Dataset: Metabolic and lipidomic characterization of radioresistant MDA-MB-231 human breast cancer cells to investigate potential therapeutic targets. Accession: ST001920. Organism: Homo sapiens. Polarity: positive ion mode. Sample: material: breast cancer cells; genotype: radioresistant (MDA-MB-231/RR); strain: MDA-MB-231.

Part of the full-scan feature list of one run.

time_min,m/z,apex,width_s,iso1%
1.77,795.9,2.2e4,3,-
1.77,607.2,2.1e4,5,-
1.77,821.6,1.7e4,2,-
1.77,703.5,2.8e4,7,-
1.77,805.3,2.3e4,1,-
1.77,1032.7,1.8e4,2,-
1.77,686.2,1.8e4,1,-
1.77,584.7,1.7e4,1,-
1.77,607.0,1.7e4,9,-
1.77,895.6,2.6e4,6,-
1.77,806.4,2.0e4,8,-
1.77,807.5,1.6e4,2,-
1.77,768.4,2.8e4,6,-
1.77,562.6,1.8e4,1,-
1.77,832.4,1.7e4,2,-
1.78,817.5,3.0e4,4,-
1.78,777.7,1.8e4,1,-
1.78,815.1,3.2e4,3,83
1.78,610.5,2.7e4,4,-
1.78,810.6,2.6e4,10,-
1.78,533.1,2.2e4,6,-
1.78,811.5,2.2e4,5,-
1.78,627.2,2.1e4,9,-
1.78,795.5,2.0e4,5,-
1.78,687.1,1.9e4,6,-
1.78,615.3,1.9e4,3,-
1.78,1040.7,1.8e4,5,-
1.78,641.4,1.7e4,10,-
1.78,774.4,2.7e4,2,-
1.78,769.4,2.1e4,5,-
1.78,563.9,1.7e4,7,-
1.78,1014.7,1.7e4,1,-
1.78,508.5,3.0e4,2,-
1.78,790.4,2.9e4,9,-
1.78,706.6,2.8e4,2,-
1.78,591.9,1.6e4,5,-
1.78,746.9,2.6e4,4,-
1.78,832.5,2.4e4,12,-
1.78,585.5,2.1e4,2,-
1.78,764.3,2.0e4,2,-
